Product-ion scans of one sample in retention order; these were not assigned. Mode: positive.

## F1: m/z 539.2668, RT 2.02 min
strong (>30%): 539.2678
medium (5-30%): 481.2654
weak (<5%): 290.0392 523.2697 224.1430 374.3356 326.8652 439.2520 457.9805 271.0381

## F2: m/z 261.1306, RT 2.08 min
strong (>30%): 261.1284 259.1117
medium (5-30%): 121.0663 250.9770 172.0998 178.0861 236.9462 169.0873 143.8851 199.1628

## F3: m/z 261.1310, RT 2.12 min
strong (>30%): 261.1276
medium (5-30%): 197.0462 107.0458 219.1028 214.0750 212.0204
weak (<5%): 144.0517

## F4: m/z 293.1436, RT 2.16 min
strong (>30%): 293.1433 251.0767 277.0968
medium (5-30%): 152.1113 128.9927 113.0922 186.1340 286.3189 151.9745 89.0604

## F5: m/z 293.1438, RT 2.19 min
strong (>30%): 293.1454 161.0637 277.0984
medium (5-30%): 163.0251 207.0549 251.0758 274.1078 206.0927 166.9860 229.0829

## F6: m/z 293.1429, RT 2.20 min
strong (>30%): 293.1418 207.0539
medium (5-30%): 251.0813 161.0669 225.0655 181.0401 163.0248 277.0920 227.1002
weak (<5%): 174.0682

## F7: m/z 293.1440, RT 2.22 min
strong (>30%): 293.1429
medium (5-30%): 251.0783 207.0511 161.0661 145.0175 277.0945 233.0714 133.9729 252.0784 174.0742

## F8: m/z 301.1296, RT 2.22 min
strong (>30%): 182.0598 204.0721 89.0605 147.0360 132.9576 205.0150 179.0027 150.9688 160.0470 196.0013

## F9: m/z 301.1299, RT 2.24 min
strong (>30%): 147.0383 160.0449 89.0590 204.0708 205.0141 249.0410 179.0023 293.0635 248.0297 235.0974

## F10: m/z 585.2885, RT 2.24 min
strong (>30%): 583.2944 585.2894
medium (5-30%): 525.2877
weak (<5%): 526.2831

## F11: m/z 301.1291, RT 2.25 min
strong (>30%): 205.0175 178.9982 147.0370 182.0594 138.0317 160.0469
medium (5-30%): 116.9625 301.1250 278.1246 109.0991

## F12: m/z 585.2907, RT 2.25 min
strong (>30%): 583.2930 585.2901
medium (5-30%): 525.2890 526.2930

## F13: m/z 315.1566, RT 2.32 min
strong (>30%): 315.1564
medium (5-30%): 251.0780 181.0398 207.0541 89.0607 145.0188 277.0950 189.0433
weak (<5%): 233.0700 293.1403

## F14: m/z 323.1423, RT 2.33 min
strong (>30%): 182.0587 204.0710 205.0147 160.0459 147.0397 179.0013 134.9729
medium (5-30%): 116.9637 235.0883 89.0589

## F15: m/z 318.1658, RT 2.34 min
strong (>30%): 318.1651
medium (5-30%): 89.0595 133.0850 316.1579 251.0792
weak (<5%): 177.1146 80.0550 316.6585 111.0716 163.0626

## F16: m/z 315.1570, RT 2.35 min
strong (>30%): 315.1562
medium (5-30%): 251.0800 163.0289 145.0176 133.0838 207.0542 155.0989 233.0698 313.1643
weak (<5%): 181.0295

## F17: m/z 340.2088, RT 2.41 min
strong (>30%): 89.0596 133.0852
medium (5-30%): 102.0676 80.0547 177.1127 134.0875 146.0942 338.1723 124.0791 155.0992

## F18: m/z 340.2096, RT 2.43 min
strong (>30%): 89.0594 133.0854 177.1118
medium (5-30%): 124.0805 102.0681 80.0543 107.0713 146.0931 111.0733 164.1054

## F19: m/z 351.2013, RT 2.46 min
strong (>30%): 89.0604
medium (5-30%): 133.0869 144.0787 349.1748 177.1105 188.0985 283.1782 90.0640 199.0945 87.0413

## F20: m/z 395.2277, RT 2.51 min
strong (>30%): 89.0598 177.1140 144.0780 133.0857 166.0887
medium (5-30%): 221.1382 188.1006 102.0702 393.2958 393.1414

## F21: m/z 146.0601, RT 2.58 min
strong (>30%): 118.0669 146.0581
medium (5-30%): 97.9688 117.0585 91.0522 116.0385 122.0194
weak (<5%): 118.0997

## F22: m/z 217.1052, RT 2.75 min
strong (>30%): 217.1048
medium (5-30%): 198.1812 205.0005 95.0895 199.0092
weak (<5%): 171.0777

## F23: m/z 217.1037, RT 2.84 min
strong (>30%): 217.1030
medium (5-30%): 156.1755 155.0608 108.0422 170.0453 102.0893 161.0312 92.9009 155.9787 121.1025

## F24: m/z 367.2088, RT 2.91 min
strong (>30%): 367.2107
medium (5-30%): 307.1016 308.1199 133.1000 331.3504 189.0924 305.1409 349.2715 199.1752
weak (<5%): 307.1543

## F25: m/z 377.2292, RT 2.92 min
strong (>30%): 377.2259
medium (5-30%): 375.1873 227.1970 295.2214 181.1082 290.8227 166.0769 168.0692 253.1714 329.1613

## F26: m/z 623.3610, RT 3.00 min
strong (>30%): 623.3618
medium (5-30%): 89.0580 540.0063 143.1063 248.9801 133.0851 621.3474 413.9836 102.0693
weak (<5%): 177.1111

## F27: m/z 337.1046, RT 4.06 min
strong (>30%): 337.1066
medium (5-30%): 335.2207 89.0610 182.1068 123.1141 224.1264 335.3115
weak (<5%): 133.0874 278.1816 298.2422

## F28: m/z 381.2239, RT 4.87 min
strong (>30%): 381.2243
medium (5-30%): 321.2040 95.0866 179.1805 109.0998 379.2368
weak (<5%): 322.2121 251.1239 181.1517 299.2340

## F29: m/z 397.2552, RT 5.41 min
strong (>30%): 397.2532
medium (5-30%): 100.0749
weak (<5%): 157.0969 98.9857 377.3086 101.0739 118.0639 93.0702 135.1231 266.1092

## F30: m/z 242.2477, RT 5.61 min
strong (>30%): 242.2465
weak (<5%): 141.1258

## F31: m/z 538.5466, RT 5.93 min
strong (>30%): 283.3235
medium (5-30%): 284.3278 311.3606 89.0792
weak (<5%): 133.1139 255.2865 521.5132 177.1499 312.3634

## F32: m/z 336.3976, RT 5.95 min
strong (>30%): 336.3977 224.2241
medium (5-30%): 195.1727 194.1641 225.2248 150.1513 152.1712
weak (<5%): 149.1449 109.1497 137.1564

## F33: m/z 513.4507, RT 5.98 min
strong (>30%): 513.4504
medium (5-30%): 311.3628 275.1687
weak (<5%): 312.3627 89.0788 133.1164 455.4334 231.1293 81.0875 469.4100

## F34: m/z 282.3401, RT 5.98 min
strong (>30%): 282.3398
medium (5-30%): 83.1016 265.3097 97.1243 100.0945 95.1057 247.2978 81.0879 184.2106 151.1839

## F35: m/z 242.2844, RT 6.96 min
strong (>30%): 242.2812
medium (5-30%): 85.0030 83.0834 185.1298 99.1149 85.1046

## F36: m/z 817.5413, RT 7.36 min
strong (>30%): 817.5449
medium (5-30%): 815.5480 425.3585
weak (<5%): 453.4478 135.1154 426.3648 137.1058 175.1264 109.0976 513.4720

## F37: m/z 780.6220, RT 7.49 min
strong (>30%): 780.6198 227.2002
weak (<5%): 228.2023 199.1687 143.1031 255.2274 311.2911 777.5184 283.2675 171.1346

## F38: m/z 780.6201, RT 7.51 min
strong (>30%): 780.6171 227.2007
medium (5-30%): 311.2943 367.3573 255.2345 143.1054 283.2637 199.1665
weak (<5%): 135.1141 777.5905

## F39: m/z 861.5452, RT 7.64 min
strong (>30%): 163.1115 255.2295 527.3018 471.2392 227.2000 415.1758 637.2980 581.2405
medium (5-30%): 219.1742 693.3628

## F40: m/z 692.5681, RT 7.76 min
strong (>30%): 692.5671 227.2013
medium (5-30%): 414.2962 552.5322 311.2944
weak (<5%): 143.1038 228.2036 215.1766 415.3054 135.1173

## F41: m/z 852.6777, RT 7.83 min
strong (>30%): 852.6783 171.1377 311.2942
medium (5-30%): 227.2015 255.2317 312.2990
weak (<5%): 228.2029 172.1412 807.9977 256.2379

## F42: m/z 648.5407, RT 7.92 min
strong (>30%): 648.5436 227.2016
medium (5-30%): 228.1983 255.2321 199.1697 311.2838
weak (<5%): 304.1605 633.6447 645.4233 632.6404

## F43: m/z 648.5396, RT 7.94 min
strong (>30%): 648.5423 227.2007
medium (5-30%): 226.1198 264.2759 305.1414 105.0713 286.1348 83.0855 256.2324 279.1497

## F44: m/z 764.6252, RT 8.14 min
strong (>30%): 764.6242 199.1684
medium (5-30%): 309.2773 227.2005 255.2327 762.6152 310.2857 184.0719 283.2602 311.2934

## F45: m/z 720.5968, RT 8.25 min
strong (>30%): 720.5960
medium (5-30%): 227.2013 255.2303
weak (<5%): 256.2418 311.2935 228.2038 171.1393 345.1768 257.2359 308.1488

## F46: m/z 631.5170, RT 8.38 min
strong (>30%): 227.2008 255.2317
medium (5-30%): 256.2354 228.2034
weak (<5%): 283.2647 199.1687

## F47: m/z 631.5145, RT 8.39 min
strong (>30%): 227.2002 255.2317
medium (5-30%): 256.2351 228.2044
weak (<5%): 283.2623 229.2085 199.1689

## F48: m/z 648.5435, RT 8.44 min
strong (>30%): 227.2009 255.2313 283.2639
medium (5-30%): 199.1698 648.5380 256.2363 228.2014 355.2637 284.2659 200.1774

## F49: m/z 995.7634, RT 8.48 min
strong (>30%): 311.2944 227.2007 283.2632 255.2317
medium (5-30%): 312.2997 228.2038 256.2358 284.2672
weak (<5%): 443.3722 387.3088

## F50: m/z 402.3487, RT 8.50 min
strong (>30%): 402.3482 137.0594
medium (5-30%): 177.0891 138.0679 136.0511 163.0755
weak (<5%): 123.0421 149.0974 121.0649 191.1079

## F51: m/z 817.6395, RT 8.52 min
strong (>30%): 227.2003 309.2787
medium (5-30%): 813.6079 814.6112 228.2033 310.2819 815.6180

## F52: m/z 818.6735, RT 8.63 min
strong (>30%): 818.6717
medium (5-30%): 227.2018 309.2804 117.0903
weak (<5%): 233.1780 175.1326 283.2618 310.2869 99.0816 108.0865

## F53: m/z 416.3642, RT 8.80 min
strong (>30%): 416.3648 151.0748
medium (5-30%): 191.1061 150.0678 152.0793 177.0899
weak (<5%): 205.1216 123.0799 135.0807 192.1096

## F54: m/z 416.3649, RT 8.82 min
strong (>30%): 416.3651 151.0753
medium (5-30%): 191.1067 150.0670 152.0804 177.0909
weak (<5%): 123.0805 205.1227 122.0727 135.0807

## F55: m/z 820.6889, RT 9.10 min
strong (>30%): 820.6872 255.2321 309.2799
medium (5-30%): 818.6736 256.2342 227.2016 311.2932 310.2834 283.2640
weak (<5%): 96.0900

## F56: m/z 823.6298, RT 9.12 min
strong (>30%): 823.6282
medium (5-30%): 820.6897 821.6893
weak (<5%): 255.2317 309.2808 311.2954 256.2377 819.6752 310.2833 117.0909

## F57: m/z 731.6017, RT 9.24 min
strong (>30%): 227.2001 311.2945 283.2625 255.2318
medium (5-30%): 312.3006 284.2652 228.2042 256.2360
weak (<5%): 285.2688

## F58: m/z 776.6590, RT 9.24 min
strong (>30%): 776.6590 255.2298
medium (5-30%): 309.2779 310.2805 774.6494 227.2013 311.2888 256.2336 497.3570
weak (<5%): 283.2646

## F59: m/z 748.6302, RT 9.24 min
strong (>30%): 227.2007 311.2937 283.2623 255.2325 748.6329
medium (5-30%): 312.2997 228.2004 284.2663 256.2375
weak (<5%): 495.2599

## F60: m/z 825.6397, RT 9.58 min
strong (>30%): 825.6408
weak (<5%): 284.2683 283.2621 569.3920 312.2974 570.3940 309.2757 313.3165 779.6559 821.7014

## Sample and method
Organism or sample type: Homo sapiens
MS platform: maXis
Study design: Fecal swab extracts from American Gut participants were profiled by untargeted LC-MS/MS. The design compares people who eat more than 30 types of plants per week with those who eat fewer than 10.
Run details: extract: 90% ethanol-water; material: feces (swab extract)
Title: AMG Veg 500 09222016
MassIVE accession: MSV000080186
